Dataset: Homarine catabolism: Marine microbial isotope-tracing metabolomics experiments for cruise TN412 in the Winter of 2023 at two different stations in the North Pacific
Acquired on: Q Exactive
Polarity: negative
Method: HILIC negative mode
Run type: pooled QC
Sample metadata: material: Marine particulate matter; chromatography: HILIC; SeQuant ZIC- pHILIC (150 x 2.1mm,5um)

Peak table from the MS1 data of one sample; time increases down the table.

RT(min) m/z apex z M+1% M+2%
17.53 165.019 1.3e5 - - -
17.54 244.925 4.2e4 - - -
17.61 107.035 8.4e4 - - -
17.61 255.923 5.1e4 - - -
17.61 92.024 4.0e4 - - -
17.65 61.004 8.2e4 - - -
17.72 194.905 2.2e5 - - -
17.72 99.925 1.1e5 - - -
17.72 237.124 3.8e4 - - -
17.73 195.905 4.7e4 - - -
17.73 100.039 3.7e4 - - -
17.75 117.928 3.6e5 1 9 -
17.75 114.933 1.6e5 - - -
17.75 140.965 1.4e5 - - -
17.75 134.894 5.3e4 - - -
17.76 214.080 1.4e5 - - -
17.76 143.107 1.4e5 - - -
17.76 118.926 8.3e4 - - -
17.76 288.958 4.4e4 - - -
17.78 101.060 1.9e5 - - -
17.79 61.027 8.0e4 - - -
17.79 221.445 4.2e4 - - -
17.79 61.005 3.7e4 - - -
17.86 214.082 1.2e5 - - -
17.92 300.924 3.9e4 - - -
17.95 311.398 4.5e4 - - -
17.95 311.897 4.3e4 - - -
17.95 211.912 3.7e4 - - -
17.97 61.005 5.3e4 - - -
17.98 230.955 4.8e4 - - -
17.98 254.924 3.9e4 - - -
18.01 230.967 5.0e4 - - -
18.03 96.959 4.5e5 - - -
18.07 106.040 3.1e5 - - -
18.07 68.013 4.8e4 - - -
18.07 111.055 4.5e4 - - -
18.07 215.009 4.4e4 - - -
18.07 289.909 3.9e4 - - -
18.11 146.024 4.3e4 - - -
18.12 61.027 7.4e4 - - -
18.12 244.925 4.2e4 - - -
18.14 61.115 1.5e5 - - -
18.14 99.019 4.1e4 - - -
18.17 256.423 3.7e4 - - -
18.20 61.017 8.6e4 - - -
18.20 141.001 8.1e4 - - -
18.21 310.898 5.0e4 - - -
18.23 61.001 1.6e5 - - -
18.26 107.035 1.1e5 - - -
18.26 105.045 5.0e4 - - -
18.26 186.933 3.7e4 - - -
18.28 124.050 4.4e4 - - -
18.34 106.040 4.4e5 - - -
18.34 68.013 7.5e4 - - -
18.39 257.948 5.0e4 - - -
18.45 184.937 7.1e4 - - -
18.45 146.024 3.9e4 - - -
18.48 84.008 4.5e4 - - -
18.48 199.170 3.7e4 - - -
18.49 82.029 3.7e4 - - -
18.54 61.115 1.4e5 - - -
18.54 61.036 7.4e4 - - -
18.54 211.279 3.8e4 - - -
18.59 109.941 4.4e4 - - -
18.59 120.056 4.3e4 - - -
18.60 137.940 1.7e5 - - -
18.60 212.132 4.4e4 - - -
18.64 135.944 4.1e5 - - -
18.64 221.943 4.1e4 - - -
18.65 258.944 4.6e4 - - -
18.68 254.425 4.5e4 - - -
18.73 61.027 6.4e4 - - -
18.76 253.924 4.9e4 - - -
18.78 214.081 1.4e5 - - -
18.82 94.992 1.4e5 - - -
18.84 61.017 2.5e5 - - -
18.86 288.958 3.9e4 - - -
18.87 255.923 5.2e4 - - -
18.90 311.897 5.4e4 - - -
18.97 61.004 6.6e4 - - -
18.98 61.017 1.0e5 - - -
18.98 283.629 3.7e4 - - -
19.00 68.013 1.2e5 - - -
19.00 120.056 6.8e4 - - -
19.00 134.035 6.3e4 - - -
19.00 163.062 6.1e4 - - -
19.00 122.035 5.9e4 - - -
19.00 148.051 5.9e4 - - -
19.00 105.045 5.3e4 - - -
19.08 143.107 1.3e5 - - -
19.08 61.027 7.3e4 - - -
19.08 87.019 3.9e4 - - -
19.11 260.861 1.5e5 - - -
19.12 225.918 5.0e4 - - -
19.12 337.906 3.8e4 - - -
19.14 138.931 2.1e5 - - -
19.14 214.080 1.5e5 - - -
19.14 61.115 1.3e5 - - -
19.14 318.852 8.5e4 - - -
19.14 82.029 6.2e4 - - -
19.14 197.423 5.7e4 - - -
19.14 211.912 5.3e4 - - -
19.14 226.418 5.0e4 - - -
19.14 278.872 4.9e4 - - -
19.14 212.017 4.6e4 - - -
19.14 249.876 4.5e4 - - -
19.14 229.908 3.7e4 - - -
19.15 96.959 2.6e5 - - -
19.15 61.017 2.3e5 - - -
19.15 78.958 2.1e5 - - -
19.15 300.854 8.9e4 - - -
19.15 196.922 7.4e4 - - -
19.15 358.845 3.9e4 - - -
19.17 139.432 5.4e4 - - -
19.17 280.858 3.9e4 - - -
19.18 61.017 2.6e5 - - -
19.18 61.027 6.0e4 - - -
19.18 118.040 4.4e4 - - -
19.20 167.927 6.9e4 - - -
19.20 260.874 4.8e4 - - -
19.23 122.035 3.9e4 - - -
19.28 249.971 5.5e4 - - -
19.28 226.918 3.9e4 - - -
19.29 90.970 3.8e5 - - -
19.29 146.024 3.9e4 - - -
19.31 283.638 4.5e4 - - -
19.31 171.138 4.5e4 - - -
19.34 173.104 5.0e4 - - -
19.34 110.035 4.5e4 - - -
19.36 190.974 3.7e5 - - -
19.36 135.982 3.9e4 - - -
19.37 122.035 5.8e4 - - -
19.37 114.019 4.0e4 - - -
19.39 215.009 4.4e4 - - -
19.40 61.027 7.9e4 - - -
19.42 283.630 3.7e4 - - -
19.45 61.005 5.3e4 - - -
19.45 257.948 4.2e4 - - -
19.46 118.040 5.0e4 - - -
19.46 288.958 4.1e4 - - -
19.48 82.029 7.0e4 - - -
19.50 141.001 9.5e4 - - -
19.51 238.949 4.2e4 - - -
19.51 312.397 3.7e4 - - -
19.53 107.024 4.5e4 - - -
19.53 134.960 3.8e4 - - -
19.54 61.017 3.0e5 - - -
19.54 208.949 3.8e4 - - -
19.57 212.017 4.8e4 - - -
19.57 215.009 4.3e4 - - -
19.57 253.924 4.0e4 - - -
19.64 61.004 5.6e4 - - -
19.64 220.938 4.7e4 - - -
19.67 255.424 4.4e4 - - -
19.68 163.062 4.0e4 - - -
19.68 150.066 4.0e4 - - -
19.70 105.045 5.4e4 - - -
19.70 193.973 5.1e4 - - -
19.70 258.944 4.9e4 - - -
19.71 61.027 6.4e4 - - -
19.73 134.035 5.2e4 - - -
19.73 122.035 5.1e4 - - -
19.78 148.112 5.4e4 - - -
19.79 173.977 5.7e4 - - -
19.79 254.924 4.7e4 - - -
19.82 318.858 4.8e4 - - -
19.82 118.040 4.1e4 - - -
19.84 61.017 2.2e5 - - -
19.84 178.915 6.3e4 - - -
19.84 211.912 5.4e4 - - -
19.85 90.970 3.9e5 - - -
19.87 157.011 3.8e4 - - -
19.88 61.027 6.1e4 - - -
19.90 61.004 6.2e4 - - -
19.90 288.958 3.8e4 - - -
19.95 135.982 4.0e4 - - -
19.96 253.924 4.1e4 - - -
19.98 255.923 5.3e4 - - -
19.98 114.933 4.0e4 - - -
19.98 208.949 3.8e4 - - -
19.98 129.055 3.8e4 - - -
19.98 288.909 3.7e4 - - -
19.99 256.947 1.0e5 - - -
19.99 230.967 5.3e4 - - -
19.99 237.124 3.6e4 - - -
20.01 308.906 3.8e4 - - -
20.02 61.017 3.4e5 - - -
20.04 220.944 7.3e4 - - -
20.04 61.027 6.5e4 - - -
20.04 65.997 5.1e4 - - -
20.06 61.017 1.9e5 - - -
20.06 263.912 4.6e4 - - -
20.06 134.960 3.6e4 - - -
20.07 163.062 5.5e4 - - -
20.07 110.035 4.8e4 - - -
20.07 254.425 4.4e4 - - -
20.07 122.035 4.3e4 - - -
20.09 61.036 5.6e4 - - -
20.09 148.112 4.4e4 - - -
20.10 61.004 6.4e4 - - -
20.12 258.944 3.9e4 - - -
20.15 254.924 4.6e4 - - -
20.18 311.897 5.9e4 - - -
20.20 310.898 4.9e4 - - -
20.23 283.629 3.7e4 - - -
20.31 253.924 4.3e4 - - -
20.32 118.040 5.7e4 - - -
20.34 61.027 6.5e4 - - -
20.35 255.923 4.8e4 - - -
20.40 146.024 3.7e4 - - -
20.43 312.397 4.4e4 - - -
20.45 211.945 3.9e4 - - -
20.52 68.013 3.4e5 - - -
20.52 92.024 2.8e5 - - -
20.52 122.035 1.9e5 - - -
20.52 82.029 1.8e5 - - -
20.52 120.056 1.7e5 - - -
20.52 66.008 1.7e5 - - -
20.52 110.035 1.5e5 - - -
20.52 131.035 1.5e5 - - -
20.52 61.027 5.8e4 - - -
20.52 113.035 5.1e4 - - -
20.52 161.046 4.7e4 - - -
20.52 173.083 4.2e4 - - -
20.52 158.963 3.7e4 - - -
20.54 221.943 5.5e4 - - -
20.57 116.927 4.1e5 - - -
20.59 212.132 4.3e4 - - -
20.60 192.972 1.6e5 - - -
20.62 89.023 5.8e4 - - -
20.62 157.011 4.4e4 - - -
20.63 244.925 4.7e4 - - -
20.66 198.956 7.6e4 - - -
20.66 283.630 3.9e4 - - -
20.68 91.029 4.0e5 - - -
20.68 132.056 3.5e5 - - -
20.68 105.045 2.2e5 - - -
20.68 136.051 1.9e5 - - -
20.68 120.056 1.8e5 - - -
20.68 131.035 1.8e5 - - -
20.68 118.040 1.8e5 - - -
20.68 148.051 1.8e5 - - -
20.68 130.040 1.5e5 - - -
20.68 121.051 1.4e5 - - -
20.68 163.062 1.4e5 - - -
20.68 159.067 1.2e5 - - -
20.68 157.051 1.1e5 - - -
20.68 123.055 1.1e5 - - -
20.68 90.009 1.0e5 - - -
20.68 171.067 9.9e4 - - -
20.68 133.051 8.8e4 - - -
20.68 133.040 8.1e4 - - -
20.68 149.046 7.1e4 - - -
20.68 137.035 6.1e4 - - -
20.68 146.071 6.0e4 - - -
20.68 116.024 5.8e4 - - -
20.68 119.024 5.7e4 - - -
20.68 202.073 5.5e4 - - -
20.68 146.035 5.3e4 - - -
20.68 135.055 4.4e4 - - -
20.69 107.024 1.4e5 - - -
20.69 96.056 5.6e4 - - -
20.69 186.933 4.8e4 - - -
20.74 61.017 1.4e5 - - -
20.74 61.027 7.5e4 - - -
20.74 211.912 3.8e4 - - -
20.76 148.112 4.5e4 - - -
20.77 310.898 4.2e4 - - -
20.83 145.051 4.3e5 - - -
20.83 122.035 4.1e5 - - -
20.83 148.051 4.0e5 - - -
20.83 82.029 3.8e5 - - -
20.83 105.045 3.6e5 - - -
20.83 131.035 3.6e5 - - -
20.83 120.056 3.4e5 - - -
20.83 130.040 3.0e5 - - -
20.83 118.040 2.9e5 - - -
20.83 107.043 2.4e5 - - -
20.83 107.024 2.3e5 - - -
20.83 124.051 2.3e5 - - -
20.83 171.067 2.3e5 - - -
20.83 159.067 2.2e5 - - -
20.83 110.035 2.1e5 - - -
20.83 93.008 2.0e5 - - -
20.83 125.035 1.9e5 - - -
20.83 162.067 1.6e5 - - -
20.83 147.067 1.5e5 - - -
20.83 177.078 1.5e5 - - -
20.83 161.046 1.4e5 - - -
20.83 119.024 1.3e5 - - -
20.83 160.051 1.1e5 - - -
20.83 187.062 1.1e5 - - -
20.83 178.061 8.0e4 - - -
20.83 174.067 7.5e4 - - -
20.83 135.030 6.1e4 - - -
20.83 151.062 6.0e4 - - -
20.83 61.036 5.9e4 - - -
20.85 108.019 1.8e5 - - -
20.85 111.055 1.3e5 - - -
20.85 138.066 1.2e5 - - -
20.85 162.078 4.9e4 - - -
20.87 158.963 3.8e4 - - -
20.88 208.949 5.1e4 - - -
20.90 94.992 2.5e5 - - -
20.90 221.445 5.4e4 - - -
20.90 220.938 3.8e4 - - -
20.91 211.912 4.8e4 - - -
20.93 129.055 4.3e4 - - -
20.94 61.017 2.7e5 - - -
20.94 61.027 5.0e4 - - -
20.96 61.009 4.0e4 - - -
20.96 152.983 3.9e4 - - -
20.96 311.398 3.8e4 - - -
20.97 61.017 1.8e5 - - -
20.97 121.028 1.2e5 - - -
21.02 206.952 1.0e5 - - -
21.05 175.062 1.8e5 - - -
21.05 228.089 4.6e4 - - -
21.07 174.974 5.8e4 - - -
21.07 71.013 4.0e4 - - -
21.07 203.093 3.9e4 - - -
21.08 161.083 5.0e4 - - -
21.10 95.024 3.0e5 - - -
21.10 76.987 2.3e5 - - -
21.10 65.997 2.3e5 - - -
21.10 123.055 2.2e5 - - -
21.10 69.008 1.5e5 - - -
21.10 135.030 7.1e4 - - -
21.10 164.082 6.3e4 - - -
21.10 76.003 5.2e4 - - -
21.10 133.059 5.2e4 - - -
21.10 205.073 5.0e4 - - -
21.10 176.057 5.0e4 - - -
21.10 126.030 4.9e4 - - -
21.10 188.057 4.9e4 - - -
21.10 158.046 4.8e4 - - -
21.10 129.055 4.5e4 - - -
21.10 72.008 4.5e4 - - -
21.10 135.067 4.3e4 - - -
21.10 185.083 3.8e4 - - -
21.10 141.030 3.8e4 - - -
21.11 61.027 6.9e4 - - -
21.11 258.944 4.0e4 - - -
21.15 136.051 4.2e5 - - -
21.15 122.035 3.7e5 - - -
21.15 163.062 3.1e5 - - -
21.15 108.019 2.2e5 - - -
21.15 133.051 2.0e5 - - -
21.15 61.002 1.7e5 - - -
21.15 157.051 1.7e5 - - -
21.15 94.004 7.2e4 - - -
21.15 178.062 7.1e4 - - -
21.15 193.073 6.4e4 - - -
21.15 94.040 4.8e4 - - -
21.15 79.029 4.5e4 - - -
21.15 212.017 4.5e4 - - -
21.15 158.072 3.8e4 - - -
21.15 110.024 3.7e4 - - -
21.18 257.922 3.9e4 - - -
21.24 214.082 1.4e5 - - -
21.24 135.982 3.7e4 - - -
21.25 116.927 3.5e5 - - -
21.25 191.975 1.6e5 - - -
21.33 123.055 4.5e5 - - -
21.33 93.008 4.4e5 - - -
21.33 108.019 4.3e5 - - -
21.33 150.066 4.1e5 - - -
21.33 159.067 4.1e5 - - -
21.33 175.062 4.0e5 - - -
21.33 86.024 4.0e5 - - -
21.33 157.051 3.9e5 - - -
21.33 121.040 3.7e5 - - -
21.33 111.055 3.6e5 - - -
21.33 97.040 3.6e5 - - -
21.33 98.024 3.4e5 - - -
21.33 149.046 3.3e5 - - -
21.33 125.035 3.3e5 - - -
21.33 162.067 3.2e5 - - -
21.33 147.067 3.1e5 - - -
21.33 189.078 2.9e5 - - -
21.33 67.029 2.8e5 - - -
21.33 116.024 2.7e5 - - -
21.33 76.987 2.7e5 - - -
21.33 69.008 2.6e5 - - -
21.33 99.019 2.5e5 - - -
21.33 186.078 2.5e5 - - -
21.33 138.066 2.4e5 - - -
21.33 111.019 2.4e5 - - -
21.33 119.024 2.4e5 - - -
21.33 161.046 2.3e5 - - -
21.33 177.078 2.3e5 - - -
21.33 172.062 2.2e5 - - -
21.33 152.046 2.2e5 - - -
21.33 144.056 2.2e5 - - -
21.33 133.040 2.1e5 - - -
21.33 113.035 2.1e5 - - -
21.33 160.051 2.0e5 - - -
21.33 98.035 1.9e5 - - -
21.33 96.056 1.9e5 - - -
21.33 187.062 1.9e5 - - -
